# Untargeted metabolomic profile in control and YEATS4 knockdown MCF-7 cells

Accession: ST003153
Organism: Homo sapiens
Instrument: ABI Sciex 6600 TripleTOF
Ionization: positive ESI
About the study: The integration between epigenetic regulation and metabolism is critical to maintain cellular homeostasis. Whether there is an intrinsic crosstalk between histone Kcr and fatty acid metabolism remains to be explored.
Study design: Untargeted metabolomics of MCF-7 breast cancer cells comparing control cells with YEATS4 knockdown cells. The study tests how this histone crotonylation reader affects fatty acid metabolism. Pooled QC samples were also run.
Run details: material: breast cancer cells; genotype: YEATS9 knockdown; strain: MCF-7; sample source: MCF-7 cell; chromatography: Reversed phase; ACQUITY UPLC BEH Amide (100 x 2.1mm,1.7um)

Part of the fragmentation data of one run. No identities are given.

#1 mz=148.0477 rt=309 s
**LOW** 44.983 58.066 67.056 84.083 87.017 120.017 133.020 148.046
**MID** 46.996 88.020 102.004
**TOP** 74.006

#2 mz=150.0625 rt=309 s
**LOW** 44.984 48.990 67.055 70.068 72.003 76.005 84.046 85.032 87.026 90.021 94.067 102.058 104.052 133.040
**MID** 74.027
**HIGH** 56.051
**TOP** 61.011

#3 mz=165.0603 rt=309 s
**LOW** 49.945 53.041 54.084 56.050 65.038 70.086 72.004 77.041 91.056 93.055 95.052 101.010 106.062 124.031 147.047
**MID** 61.012 111.007
**TOP** 82.999

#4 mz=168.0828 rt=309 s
**LOW** 41.041 56.050 80.051 82.054 83.060 97.078 124.091
**MID** 68.052 107.064 109.064
**TOP** 95.063

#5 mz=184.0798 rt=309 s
**LOW** 46.031 56.012 60.078
**MID** 45.034 71.075 81.047 93.062 98.989 101.010 107.063 109.065 124.091 166.068
**HIGH** 82.999 111.007
**TOP** 86.096 95.062 125.003

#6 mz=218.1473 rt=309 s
**LOW** 43.017 44.063 45.035 50.916 57.034 70.063 71.064 72.083 74.034 84.080 144.114
**MID** 60.086 69.036 87.046 115.044
**TOP** 85.030 113.061 159.072

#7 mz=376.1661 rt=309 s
**MID** 76.994 122.065 145.833 149.048 149.921 153.074 159.075 165.077 178.885 180.073 181.104 185.061 192.122 196.923 226.102
**HIGH** 176.883 227.114
**TOP** 376.168

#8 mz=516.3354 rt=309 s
**LOW** 86.104 131.879 133.072 146.015 157.962 158.103 161.863 176.877 178.881 199.001 253.177 257.173 292.864 370.257 399.252 456.317
**MID** 417.260
**TOP** 516.333

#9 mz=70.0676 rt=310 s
**LOW** 43.056 44.180 44.994 46.003 46.997 47.981 50.895 51.981 53.015 53.390 54.042 55.114 55.356 55.480 55.721 68.053
**MID** 41.042
**TOP** 70.068

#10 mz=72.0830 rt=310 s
**LOW** 41.912 42.911 43.055 44.051 45.113 46.990 48.913 53.043 53.998 56.539 61.788 66.972 70.068
**MID** 55.053 72.083
**HIGH** 56.049
**TOP** 42.035 57.058

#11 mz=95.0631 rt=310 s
**HIGH** 41.017 42.040 42.998 44.925 46.982 48.056 48.904 49.030 49.921 51.023 54.896 55.040 58.046 59.943 68.051 87.094
**TOP** 54.036 95.063

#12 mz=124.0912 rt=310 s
**LOW** 56.049 68.051 78.036 80.051 81.047 109.068
**MID** 82.053 95.064
**TOP** 42.035

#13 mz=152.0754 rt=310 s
**HIGH** 42.031 43.030 44.051 53.041 56.050 58.912 59.052 73.048 74.021 77.042 79.051 81.044 83.066 106.069 152.076
**TOP** 63.008 107.076 134.066

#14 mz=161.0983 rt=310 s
**LOW** 41.039 45.034 58.066 70.068 72.047 84.044 117.068
**MID** 43.018 57.033 76.039 98.061 99.056 100.043 102.058
**HIGH** 71.061
**TOP** 42.034 56.050 74.061

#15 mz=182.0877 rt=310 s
**LOW** 56.052 74.062 77.037 97.055 98.978 99.984 103.058 107.051 109.071 118.072 147.046
**HIGH** 95.052 119.052 123.047 136.079
**TOP** 91.057

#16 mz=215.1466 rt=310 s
**LOW** 40.963 42.034 48.026 53.965 54.957 58.065 60.081 68.996 95.049 98.976 112.080 116.073 119.055
**MID** 70.069 91.056 123.049 215.144
**TOP** 72.082

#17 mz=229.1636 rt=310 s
**HIGH** 58.068 60.084 68.044 70.057 81.071 83.062 84.083 96.072 110.075 111.081 114.057 123.116 142.091 146.918 157.073 229.160
**TOP** 72.082 112.077

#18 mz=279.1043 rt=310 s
**LOW** 98.976 121.044 122.076 132.014 158.070 178.877 250.054
**MID** 57.070 201.052 279.102
**TOP** 149.029

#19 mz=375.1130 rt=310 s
**MID** 57.069 70.066 71.047 101.917 121.033 130.994 135.102 142.189 150.036 160.906 178.877 192.021 201.056 201.900 212.993 276.827
**HIGH** 149.027
**TOP** 176.883

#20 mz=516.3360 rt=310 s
**LOW** 86.100 158.098 175.121 176.886 197.138 225.142 228.172 243.140 253.175 257.166 271.181 370.271 382.229 387.257 399.244 498.326
**MID** 417.263
**TOP** 516.337

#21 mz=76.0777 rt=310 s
**LOW** 42.035 43.042 59.076 60.046
**TOP** 58.067

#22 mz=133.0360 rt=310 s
**MID** 41.041 42.043 44.046 49.035 51.044 58.995 65.070 70.063 92.055 106.064 112.010 125.893
**HIGH** 61.012 72.003 87.027 113.963
**TOP** 44.980 58.066

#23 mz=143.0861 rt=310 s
**MID** 43.019 62.041 63.009 63.921
**HIGH** 40.963 42.037 69.038 72.934 82.994 84.057 86.915 87.021 96.070 107.981 112.076
**TOP** 44.050 70.066 97.080

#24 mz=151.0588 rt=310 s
**LOW** 59.075 62.932 69.063 74.004 92.938 107.057 121.135
**MID** 43.031 56.053 57.047 61.013 62.013 76.077
**HIGH** 42.035 58.051 85.080 86.087
**TOP** 44.051

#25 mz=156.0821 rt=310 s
**LOW** 43.035 55.057 60.054 69.049 72.938 84.021
**MID** 56.057 56.966 58.064 68.052 71.073 72.082 81.049 82.054 96.062
**HIGH** 93.045
**TOP** 83.063 110.073

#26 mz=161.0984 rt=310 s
**LOW** 58.066 60.045 70.067 72.045 84.044 97.077 102.056 117.070
**MID** 43.018 57.034 71.062 76.040 98.061 99.057 100.043
**TOP** 42.034 56.050 74.061

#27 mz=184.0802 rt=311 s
**LOW** 41.982 58.066
**MID** 44.052 45.037 56.050 60.081 71.075 82.998 93.064 97.056 101.010 104.109 111.007 124.026 134.063
**HIGH** 98.987 125.002
**TOP** 86.098

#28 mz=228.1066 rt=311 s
**LOW** 55.050 56.049 73.029 79.041 83.063 84.080 91.124 105.049 138.104 157.066 198.159
**MID** 85.087 93.043 111.059 125.002 156.085 164.093
**TOP** 110.073

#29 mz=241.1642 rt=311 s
**LOW** 40.963 43.042 54.986 84.086 96.932 110.075 114.057 128.113 144.104 168.107 178.885 196.105 196.978
**MID** 58.065
**HIGH** 241.165
**TOP** 98.978

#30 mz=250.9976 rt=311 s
**LOW** 57.915 58.050 62.893 72.087 74.969 77.897 84.087 102.984 105.100 119.144
**MID** 59.055 98.978 176.881 188.125 196.974 216.124 241.167
**TOP** 223.979

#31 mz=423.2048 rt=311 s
**MID** 44.005 100.066 123.879 160.910 172.064 178.888 183.150
**HIGH** 157.096 167.090 176.886 185.105 192.044 223.116 239.109 251.124 423.209
**TOP** 70.067 136.084

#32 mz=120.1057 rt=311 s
**LOW** 43.020 45.062 56.050 61.030 72.084 74.098 120.109
**MID** 60.084
**HIGH** 59.076
**TOP** 58.066 102.093

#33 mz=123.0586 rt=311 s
**LOW** 40.020 53.038 58.065 59.074 77.042 102.095 105.047
**MID** 41.026 78.035 123.058
**HIGH** 80.053
**TOP** 42.035

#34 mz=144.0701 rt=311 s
**HIGH** 55.056 56.052 58.060 58.980 60.081 74.061 80.049 83.000 85.032 105.015 107.060 109.151 119.124 126.009
**TOP** 43.019 57.034 98.061 102.970

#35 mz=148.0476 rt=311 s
**LOW** 44.980 58.066 60.081 84.050 102.001 120.017 148.048
**MID** 46.995 88.023
**TOP** 74.007

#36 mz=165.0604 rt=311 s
**LOW** 53.041 62.931 64.022 79.946 81.069 82.005 85.992
**MID** 74.010 77.040 91.057 93.036 95.051 101.017 119.055 120.049 123.047
**TOP** 83.000 111.006

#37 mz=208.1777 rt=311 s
**LOW** 44.051 59.051 82.999 84.994 102.981 111.006 113.010 118.094 123.081 126.013 151.035 162.799 166.979 187.909 192.150
**MID** 178.122
**HIGH** 193.150
**TOP** 208.176

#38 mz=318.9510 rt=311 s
**HIGH** 44.051 60.997 62.063 70.064 84.046 86.099 94.933 110.073 119.147 124.019 126.104 128.162 130.060 138.901 176.883 228.121 240.805
**TOP** 160.904

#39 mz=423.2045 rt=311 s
**LOW** 40.964 47.026 64.941 89.913 94.934 98.044 108.992 111.975 121.066
**MID** 123.102 136.080 157.100 185.091 223.111 239.116 330.156
**HIGH** 176.879
**TOP** 70.067

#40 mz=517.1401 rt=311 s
**LOW** 145.043
**MID** 86.100 151.057 176.883 209.063 254.180 257.162 258.066 258.170 339.079 371.269 399.255 400.261 414.108 417.263 442.095 499.314
**TOP** 418.268

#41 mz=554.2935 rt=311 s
**LOW** 92.047 108.888 176.881 177.015 178.879 179.820 185.197 197.132 217.084 256.034 263.116 277.105
**MID** 358.837 395.185 524.264 536.283
**TOP** 437.200 517.333

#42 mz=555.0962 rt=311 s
**LOW** 40.962 43.986 74.068 77.980 88.100 89.038 149.136 176.879 198.145 224.185 232.814 268.268
**MID** 243.725 358.835 437.209 438.200 498.078
**TOP** 555.097

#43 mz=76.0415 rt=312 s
**LOW** 42.037 43.043
**MID** 60.047
**TOP** 58.068

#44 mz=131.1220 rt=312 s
**LOW** 44.051 55.057 58.067 60.047 62.931 70.068 71.071 114.095
**MID** 43.018
**TOP** 72.082

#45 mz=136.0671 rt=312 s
**LOW** 40.019 53.041 55.030 75.961 77.041 80.048 82.048 92.963 94.045 109.016
**MID** 65.041 67.030 72.082 91.054 107.052
**HIGH** 92.025 136.064
**TOP** 119.038

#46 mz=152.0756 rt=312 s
**MID** 40.008 40.958 51.022 54.987 59.001 65.035 77.046 81.980 89.933 94.053
**HIGH** 79.059 98.982 106.072
**TOP** 56.050 63.008 80.051 107.074 134.066

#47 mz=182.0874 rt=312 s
**LOW** 54.989 77.042 98.976 99.981 105.049 107.051 109.070 118.068 147.051 165.061
**MID** 136.080
**HIGH** 95.051 119.052 123.047
**TOP** 91.056

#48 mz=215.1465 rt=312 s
**LOW** 40.949 44.051 51.035 53.043 54.985 56.051 77.040 98.980 119.061 123.050 128.072 180.112
**MID** 70.066 91.056 95.052 136.080 215.144
**TOP** 72.083

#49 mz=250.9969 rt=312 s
**LOW** 41.919 59.052 72.061 73.085 84.084 92.925 94.934 97.972 98.980 111.053 119.090 121.112 176.885 188.123
**MID** 70.068
**HIGH** 196.972 216.120
**TOP** 223.983

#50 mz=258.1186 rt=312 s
**LOW** 41.038 48.905 62.022 67.058 68.945 81.041 104.112 109.032 124.039 126.057 141.061 150.076
**MID** 70.064 102.062 130.053 196.972
**HIGH** 98.978
**TOP** 84.046

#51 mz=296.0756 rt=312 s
**LOW** 42.924 46.901 84.042 90.989 98.978 106.012 112.970 122.076 127.108 130.047 137.048 147.179 180.067 199.802 210.941
**MID** 143.962 149.029
**TOP** 46.064

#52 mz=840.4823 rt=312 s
**LOW** 176.871 235.733 265.731 272.017 274.240 276.694 295.139 297.175 312.371 319.897 323.762 393.723 592.651 594.644 596.293 719.191
**MID** 709.384
**TOP** 840.483

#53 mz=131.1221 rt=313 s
**LOW** 55.056 60.047 70.067 114.095
**MID** 43.019
**TOP** 72.084

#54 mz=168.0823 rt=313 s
**LOW** 41.042 56.051 72.081 82.056 83.062
**MID** 68.051 97.078 107.063 109.069 124.091
**TOP** 95.063

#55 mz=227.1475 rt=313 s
**LOW** 70.070 82.067 96.080 97.084 105.073 107.064 112.056 117.038 126.025 127.922 128.109 132.998
**MID** 68.053 109.069 110.076 124.084
**HIGH** 95.065
**TOP** 84.082

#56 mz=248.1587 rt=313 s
**MID** 44.049 59.036 88.079 91.940 98.960 103.044 109.110 110.060 118.088 131.071 132.944 136.061
**HIGH** 60.047 70.066 84.082 105.959
**TOP** 85.033 87.046

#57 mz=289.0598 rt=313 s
**HIGH** 45.957 50.016 62.065 72.094 86.098 86.957 126.057 133.126 135.112 140.018 146.100 153.947 158.001 197.045 243.057 245.213
**TOP** 112.027 186.024

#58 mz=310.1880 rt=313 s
**MID** 62.981 70.896 77.883
**HIGH** 78.986 98.064 101.061 116.074 122.073 123.075 152.114 170.071 180.071 188.077 213.133 292.206
**TOP** 70.064 171.074 189.078

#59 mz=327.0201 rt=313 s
**LOW** 58.969 70.074 76.989 93.903 98.136 130.941 145.116 170.059 174.081 175.000 180.071 181.079 189.086 210.085 215.027 223.971 226.240
**TOP** 98.985

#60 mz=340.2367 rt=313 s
**LOW** 59.049 62.060 89.904 98.060 98.982 128.113 132.089 137.086 143.083 152.109 160.910 170.068
**MID** 58.065 126.098 176.881 178.879 241.168
**TOP** 340.237

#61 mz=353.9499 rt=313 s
**LOW** 85.953 90.046 98.986 101.953 144.030 163.101 180.860
**MID** 62.930 78.987 104.072 118.083 188.881 312.930 340.239
**HIGH** 313.916 340.935 341.916
**TOP** 285.912

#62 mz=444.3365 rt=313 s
**HIGH** 57.990 60.085 70.062 72.081 81.093 91.926 94.919 111.888 116.074 131.124 142.858 143.147 147.124 151.121 165.049 199.154 246.191
**TOP** 444.335

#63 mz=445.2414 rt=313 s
**MID** 56.001 72.074 72.944 116.070 130.081 134.031 146.064 147.068 160.064 174.066 186.101 187.076 199.148 207.968 228.176
**HIGH** 70.067 255.154
**TOP** 445.239

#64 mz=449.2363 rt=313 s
**MID** 146.076 149.192 156.998 158.105 159.972 174.053 174.222 197.140 199.086 206.111 212.991
**HIGH** 74.064 129.119 144.080 175.121 394.256 414.188
**TOP** 259.154

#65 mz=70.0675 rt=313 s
**LOW** 40.024 41.027 41.937 43.059 43.826 44.051 45.031 47.716 52.701 53.041 54.010 54.969 55.705 56.100 62.042 68.050
**MID** 51.082
**TOP** 70.068

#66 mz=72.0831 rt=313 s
**LOW** 41.003 42.624 43.007 44.013 47.016 47.959 50.024 53.005 55.544 65.774 66.810 70.070 70.217
**MID** 55.054
**HIGH** 57.058 72.082
**TOP** 42.034 56.049

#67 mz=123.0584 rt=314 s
**LOW** 40.018 44.015 51.024 52.020 53.043 55.055 57.059 58.065 72.082 77.041 82.058 96.048 106.034
**MID** 41.026 123.058
**HIGH** 78.036
**TOP** 42.035 80.051

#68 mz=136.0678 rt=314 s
**LOW** 40.019 51.028 53.929 55.032 56.025 65.015 66.026 67.031 76.003 77.040 82.044 107.052 109.013
**MID** 92.025 94.042
**HIGH** 91.055 136.064
**TOP** 119.038

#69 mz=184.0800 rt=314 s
**LOW** 43.044 49.071 56.051 58.064 59.039
**MID** 45.035 60.084 71.074 101.011 111.006 119.046 121.047 149.034 166.070
**TOP** 83.000 86.099 98.988 125.003

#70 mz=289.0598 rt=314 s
**MID** 56.047 57.072 72.081 76.034 78.029 86.100 87.105 94.019 98.988 111.009 129.859 142.033 158.036
**HIGH** 140.022 156.015 243.052
**TOP** 112.027 186.032

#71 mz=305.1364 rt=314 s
**MID** 70.066 83.063 124.080 156.085 199.098 200.093 204.123 231.132
**HIGH** 152.042 214.106 226.109 232.116 244.118 252.085 270.109
**TOP** 110.075 112.092 150.062

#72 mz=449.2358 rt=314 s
**MID** 60.056 70.068 91.920 112.095 113.075 118.109 121.069
**HIGH** 144.077 174.061 177.955 191.111 243.129 275.118 414.217 431.229
**TOP** 74.061 175.125 259.152

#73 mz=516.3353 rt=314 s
**LOW** 78.965 86.102 105.114 112.067 136.926 169.169 176.894 178.883 182.075 185.132 185.859 209.834 253.175 399.253 498.339
**MID** 417.257 449.242
**TOP** 516.340

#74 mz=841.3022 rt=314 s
**LOW** 40.922 57.912 65.016 149.816 156.853 168.109 176.887 184.125 186.955 238.797 253.175 271.292 276.881 387.725 441.436 516.327 687.494
**TOP** 841.294
